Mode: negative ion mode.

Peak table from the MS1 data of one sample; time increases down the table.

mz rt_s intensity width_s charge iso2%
105.019 989 2.2e5 70 - -
76.970 989 1.6e5 26 - -
111.009 991 4.8e5 48 - -
232.925 991 1.9e5 176 - -
310.903 991 4.4e4 52 - -
313.932 992 4.4e4 45 - -
173.958 998 9.8e4 247 1 -
226.997 998 5.1e4 5 - -
94.993 1002 1.2e5 127 - -
99.009 1009 4.6e5 11 - -
99.009 1014 4.7e5 5 - -
111.009 1014 3.9e5 9 - -
75.009 1014 2.2e5 12 - -
76.970 1014 1.4e5 23 - -
328.926 1017 1.3e5 194 - -
99.009 1020 5.6e5 6 - -
111.009 1020 4.7e5 8 - -
147.030 1020 4.1e5 33 - -
250.948 1020 9.5e4 174 - -
320.897 1020 5.1e4 187 - -
121.030 1022 1.6e5 131 - -
75.009 1026 2.0e5 16 - -
76.970 1026 1.6e5 22 - -
110.025 1031 2.8e5 37 - -
94.993 1031 1.4e5 30 - -
99.009 1033 4.8e5 12 - -
111.009 1039 4.2e5 11 - -
147.030 1039 3.8e5 28 - -
71.014 1039 2.1e5 25 - -
100.986 1045 1.3e5 321 - -
132.868 1051 4.7e4 8 - -
314.887 1053 6.2e4 190 - -
94.993 1056 1.5e5 26 - -
99.009 1057 4.7e5 9 - -
100.986 1057 1.3e5 6 - -
254.920 1057 7.4e4 111 - -
354.880 1059 4.6e4 76 - -
99.009 1065 4.5e5 5 - -
204.914 1067 7.2e4 224 - -
147.030 1068 3.4e5 8 - -
111.009 1070 3.9e5 28 - -
156.944 1070 4.5e4 238 - -
173.010 1071 2.8e5 39 - -
100.986 1071 1.5e5 19 - -
180.959 1071 8.4e4 225 - -
154.960 1071 4.4e4 130 - -
83.025 1071 4.0e4 394 - -
172.958 1073 5.7e5 22 - -
172.971 1078 7.5e4 163 - -
96.970 1079 1.8e5 14 - -
376.862 1080 4.2e4 39 - -
162.961 1082 4.1e5 30 - -
246.930 1082 7.7e4 81 - -
276.902 1082 4.0e4 33 - -
244.906 1084 6.0e4 47 - -
99.009 1084 4.8e5 9 - -
111.009 1085 4.0e5 9 - -
416.843 1085 5.0e4 8 - -
350.871 1085 4.4e4 12 - -
310.878 1087 5.8e4 14 - -
116.929 1087 2.3e5 37 - -
356.886 1088 4.3e4 6 - -
94.993 1089 1.7e5 34 - -
462.850 1089 4.3e4 3 1 -
120.973 1090 5.7e4 91 - -
754.423 1092 5.4e4 6 - -
746.751 1092 5.2e4 6 - -
101.025 1093 4.9e5 85 - -
825.398 1093 6.4e4 8 - -
71.014 1096 1.9e5 51 - -
909.373 1096 5.6e4 7 - -
137.036 1096 4.0e4 51 - -
99.009 1098 5.1e5 73 - -
188.929 1098 1.7e5 7 - -
759.768 1098 8.8e4 6 - -
838.399 1098 8.6e4 6 - -
86.025 1098 7.7e4 413 - -
101.013 1098 6.0e4 9 - -
87.020 1098 4.7e4 130 - -
401.081 1098 4.5e4 4 - -
336.891 1098 4.4e4 6 - -
220.179 1098 4.1e4 6 - -
266.929 1099 1.0e5 23 - -
189.008 1099 1.0e5 6 - -
979.349 1099 9.8e4 7 - -
140.934 1099 8.2e4 12 - -
123.902 1099 7.7e4 85 - -
74.962 1099 7.1e4 7 - -
420.865 1099 6.8e4 3 - -
79.865 1101 1.4e5 6 - -
229.021 1101 1.4e5 3 - -
789.744 1101 1.2e5 7 - -
228.947 1101 9.2e4 9 - -
295.035 1101 8.0e4 3 - -
838.732 1101 7.9e4 6 - -
81.015 1101 5.4e4 6 - -
254.930 1101 4.9e4 6 - -
481.858 1101 4.8e4 7 - -
694.764 1101 4.4e4 7 - -
364.880 1101 4.0e4 4 - -
268.919 1102 1.3e5 6 - -
412.887 1102 8.9e4 4 - -
295.044 1102 7.7e4 6 - -
386.881 1102 4.9e4 7 - -
334.732 1103 1.0e5 6 - -
400.651 1103 9.4e4 9 - -
180.927 1103 3.4e5 29 - -
352.863 1103 2.4e5 26 - -
122.963 1103 2.1e5 6 - -
228.837 1103 1.6e5 3 - -
103.413 1103 1.4e5 15 - -
76.200 1103 1.3e5 6 - -
335.057 1103 1.2e5 4 - -
354.860 1103 9.5e4 13 - -
87.974 1103 7.4e4 10 - -
417.863 1103 6.1e4 7 - -
368.070 1103 5.3e4 4 - -
402.885 1105 2.5e5 25 - -
229.026 1105 2.2e5 10 - -
401.082 1105 1.2e5 3 - -
694.804 1105 8.7e4 7 - -
294.927 1105 6.3e4 6 - -
187.956 1105 5.8e5 35 - -
362.892 1105 3.7e5 24 - -
246.898 1105 3.2e5 28 - -
378.887 1105 2.9e5 7 - -
188.931 1105 2.8e5 15 - -
590.817 1105 2.1e5 23 - -
817.403 1105 2.0e5 6 - -
356.905 1105 1.9e5 3 - -
123.004 1105 1.7e5 26 - -
527.331 1105 1.6e5 16 - -
295.040 1105 1.5e5 14 - -
139.001 1105 1.5e5 15 - -
70.313 1105 1.5e5 7 - -
643.800 1105 1.4e5 4 - -
931.363 1105 1.4e5 6 - -
189.009 1105 1.4e5 6 - -
271.946 1105 1.3e5 8 - -
369.387 1105 1.3e5 7 - -
400.662 1105 1.2e5 3 - -
349.390 1105 1.2e5 5 - -
334.924 1105 1.1e5 9 - -
634.300 1105 1.0e5 4 - -
311.939 1105 1.0e5 19 - -
101.013 1105 9.5e4 12 - -
228.957 1105 9.3e4 4 - -
469.851 1105 7.1e4 24 - -
93.861 1105 6.8e4 7 - -
167.015 1105 6.7e4 12 - -
498.820 1105 6.2e4 6 - -
230.947 1105 6.1e4 3 - -
295.406 1106 5.4e5 27 - -
190.955 1106 4.5e5 34 - -
203.987 1106 3.7e5 36 - -
185.977 1106 3.4e5 35 - -
860.720 1106 2.3e5 6 - -
392.856 1106 1.9e5 25 - -
82.087 1106 1.3e5 7 - -
375.900 1106 1.2e5 5 - -
116.929 1106 9.4e4 6 - -
116.963 1106 7.7e4 12 - -
509.841 1106 6.3e4 7 - -
372.894 1106 5.9e4 15 - -
322.888 1106 5.9e4 4 - -
567.833 1108 1.8e5 15 - -
388.888 1108 1.7e5 7 - -
434.856 1108 4.4e4 13 - -
256.927 1108 4.8e5 31 - -
696.775 1108 4.3e5 17 - -
269.928 1108 3.8e5 28 - -
707.774 1108 3.6e5 22 - -
228.942 1108 3.5e5 7 - -
732.430 1108 3.3e5 12 3 -
286.891 1108 3.0e5 20 - -
228.841 1108 3.0e5 24 - -
147.963 1108 2.4e5 35 - -
400.891 1108 2.4e5 17 - -
768.088 1108 1.8e5 12 - -
85.752 1108 1.4e5 9 - -
102.990 1108 1.3e5 16 - -
909.038 1108 1.2e5 7 - -
83.726 1108 1.1e5 28 - -
401.074 1108 1.0e5 9 - -
182.989 1108 9.9e4 15 - -
305.920 1108 7.3e4 7 - -
268.808 1108 5.3e4 3 - -
228.944 1109 5.1e5 29 - -
123.971 1109 4.6e5 35 - -
162.966 1109 3.7e5 26 - -
719.099 1109 3.6e5 10 - -
580.314 1109 3.4e5 23 - -
692.787 1109 3.3e5 19 - -
294.891 1109 3.2e5 16 - -
162.906 1109 3.2e5 17 - -
122.972 1109 3.2e5 15 - -
237.933 1109 2.6e5 13 - -
468.856 1109 2.4e5 19 - -
156.955 1109 2.1e5 22 - -
122.932 1109 2.0e5 28 - -
70.313 1109 1.8e5 6 - -
228.947 1109 1.8e5 13 - -
951.696 1109 1.8e5 9 - -
163.994 1109 1.7e5 28 - -
162.970 1109 1.7e5 15 - -
428.882 1109 1.6e5 3 - -
355.902 1109 1.5e5 4 - -
489.854 1109 1.5e5 6 - -
146.987 1109 1.4e5 29 - -
205.966 1109 1.1e5 10 - -
481.888 1109 1.1e5 10 - -
687.284 1109 1.1e5 12 - -
73.728 1109 9.9e4 32 - -
100.959 1109 9.4e4 28 - -
72.535 1109 7.5e4 13 - -
506.530 1109 6.2e4 3 - -
845.232 1111 5.3e5 19 - -
79.865 1111 3.7e5 6 - -
803.074 1111 3.5e5 19 - -
103.414 1111 2.5e5 12 - -
866.725 1111 2.3e5 20 - -
334.914 1111 2.2e5 29 - -
387.879 1111 1.7e5 7 - -
87.974 1111 1.4e5 9 - -
347.865 1111 1.3e5 10 - -
189.006 1111 1.3e5 6 - -
288.888 1111 1.1e5 20 - -
478.859 1111 8.4e4 7 - -
97.526 1111 7.2e4 6 - -
354.893 1111 7.1e4 4 - -
645.294 1111 6.0e4 7 - -
294.887 1112 3.6e5 30 - -
648.121 1112 2.0e5 14 - -
697.110 1112 1.9e5 3 3 -
895.375 1112 5.6e5 25 - -
792.247 1112 5.6e5 22 2 -
91.640 1112 4.9e5 25 - -
522.864 1112 4.9e5 26 - -
878.216 1112 4.6e5 15 - -
767.755 1112 4.3e5 9 - -
408.884 1112 4.0e5 15 - -
124.972 1112 3.1e5 41 - -
227.948 1112 2.9e5 28 1 -
454.352 1112 2.7e5 8 - -
706.785 1112 2.6e5 23 - -
825.064 1112 2.6e5 12 3 -
860.388 1112 2.5e5 25 - -
979.349 1112 2.3e5 10 - -
228.917 1112 2.3e5 24 - -
984.180 1112 2.1e5 17 - -
191.951 1112 2.0e5 36 - -
400.657 1112 2.0e5 18 - -
661.452 1112 2.0e5 15 - -
458.828 1112 1.7e5 15 - -
91.638 1112 1.7e5 23 - -
547.326 1112 1.5e5 5 - -
100.219 1112 1.2e5 28 - -
228.969 1112 1.1e5 7 - -
586.819 1112 1.1e5 12 - -
372.894 1112 1.1e5 12 - -
383.890 1112 1.1e5 17 - -
306.922 1112 1.0e5 34 - -
394.853 1112 1.0e5 22 - -
574.822 1112 9.2e4 10 - -
390.924 1112 7.3e4 6 - -
162.967 1114 5.5e5 32 - -
508.836 1114 5.3e5 22 1 -
789.744 1114 4.8e5 17 - -
560.819 1114 4.8e5 16 - -
309.951 1114 4.5e5 24 - -
754.423 1114 4.2e5 15 - -
931.197 1114 3.8e5 13 2 -
683.779 1114 3.3e5 13 - -
73.978 1114 2.7e5 17 - -
720.770 1114 2.4e5 7 - -
754.757 1114 2.0e5 15 - -
268.918 1114 2.0e5 10 - -
82.087 1114 1.9e5 6 - -
150.963 1114 1.9e5 35 - -
294.771 1114 1.8e5 18 - -
294.882 1114 1.7e5 19 - -
157.124 1114 1.4e5 12 - -
347.909 1114 1.3e5 15 - -
600.818 1114 1.3e5 13 - -
271.938 1114 1.1e5 6 - -
694.804 1114 1.0e5 9 - -
485.855 1114 9.8e4 17 - -
456.895 1114 8.0e4 19 - -
84.991 1114 7.8e4 6 - -
93.861 1114 7.6e4 9 - -
612.401 1114 6.3e4 12 - -
296.920 1115 3.2e5 29 - -
343.898 1115 3.1e5 23 - -
465.856 1115 3.0e5 28 - -
588.837 1115 2.8e5 22 - -
673.800 1115 2.3e5 16 - -
294.918 1115 1.8e5 28 - -
505.849 1115 1.4e5 16 - -
655.293 1115 1.3e5 15 - -
375.924 1115 1.2e5 17 - -
628.832 1115 1.0e5 24 - -
377.911 1115 9.4e4 9 - -
394.039 1115 4.0e4 17 - -
190.944 1115 5.9e5 34 - -
399.885 1115 5.5e5 24 - -
898.212 1115 3.4e5 17 2 -
726.781 1115 2.4e5 9 - -
101.989 1115 2.4e5 26 - -
168.962 1115 2.3e5 26 - -
865.731 1115 2.2e5 13 - -
134.973 1115 2.1e5 38 - -
873.720 1115 2.0e5 10 3 -
284.959 1115 1.3e5 17 - -
116.963 1115 1.1e5 6 - -
350.931 1115 1.0e5 25 - -
360.895 1115 8.2e4 16 - -
626.813 1115 6.0e4 4 - -
620.816 1116 2.1e5 19 - -
684.113 1116 1.9e5 17 - -
401.087 1116 1.3e5 15 - -
420.865 1116 1.1e5 4 - -
739.763 1117 4.7e5 26 - -
772.752 1117 4.4e5 22 - -
334.880 1117 4.0e5 26 - -
400.847 1117 3.8e5 20 - -
838.399 1117 3.4e5 15 - -
601.807 1117 3.0e5 4 - -
845.732 1117 3.0e5 22 - -
813.740 1117 3.0e5 12 - -
165.974 1117 2.7e5 23 - -
951.196 1117 2.7e5 20 - -
270.929 1117 2.7e5 26 - -
163.017 1117 2.6e5 16 - -
315.403 1117 2.3e5 22 - -
82.973 1117 1.8e5 31 - -
189.010 1117 1.6e5 6 - -
364.880 1117 1.2e5 6 - -
161.976 1117 1.2e5 9 - -
205.974 1117 1.2e5 6 - -
87.974 1117 1.1e5 9 - -
375.900 1117 1.0e5 7 - -
101.013 1117 8.2e4 7 - -
322.889 1117 7.4e4 7 - -
97.527 1117 7.0e4 6 - -
654.302 1117 6.7e4 7 - -
418.905 1117 6.2e4 6 - -
674.301 1117 4.7e4 7 - -
162.906 1118 3.1e5 12 - -
188.931 1118 3.0e5 17 - -
760.759 1118 2.7e5 25 - -
966.018 1118 2.1e5 26 - -
82.087 1118 1.5e5 7 - -
335.398 1118 1.5e5 19 - -
225.969 1118 1.4e5 4 - -
85.752 1118 1.3e5 6 - -
984.680 1118 1.2e5 9 - -
417.904 1118 1.0e5 6 - -
72.535 1118 9.5e4 9 - -
103.028 1118 8.0e4 7 - -
498.820 1118 7.2e4 13 - -
571.822 1118 7.1e4 7 - -
294.922 1119 3.8e5 24 - -
99.007 1119 3.4e5 31 - -
244.964 1119 2.7e5 4 - -
878.717 1119 2.6e5 9 - -
803.408 1119 2.2e5 7 - -
363.887 1119 2.1e5 25 - -
100.002 1119 2.0e5 32 - -
812.750 1119 1.7e5 9 - -
860.722 1119 1.6e5 7 - -
825.064 1119 1.6e5 10 - -
76.200 1119 1.6e5 7 - -
102.990 1119 1.5e5 20 - -
347.865 1119 1.4e5 7 - -
355.903 1119 1.3e5 4 - -
667.286 1119 1.2e5 20 - -
347.870 1119 1.1e5 6 - -
561.321 1119 1.0e5 4 - -
231.944 1119 8.0e4 7 - -
347.716 1119 7.4e4 19 - -
367.697 1119 7.2e4 16 - -
354.860 1119 5.9e4 13 - -
335.055 1121 1.1e5 5 - -
506.872 1121 6.1e4 9 - -
163.014 1121 2.5e5 6 - -
749.768 1121 2.2e5 10 - -
229.022 1121 2.1e5 4 - -
189.007 1121 1.4e5 7 - -
295.034 1121 1.4e5 15 - -
641.780 1121 1.2e5 4 - -
248.895 1121 1.2e5 8 - -
401.075 1121 1.2e5 6 - -
182.989 1121 9.4e4 10 - -
199.171 1121 6.0e4 6 - -
233.155 1121 5.2e4 3 - -
449.862 1122 1.3e5 24 - -
162.954 1122 5.2e5 23 - -
122.963 1122 2.1e5 6 - -
257.922 1122 1.9e5 17 - -
228.917 1122 1.7e5 3 - -
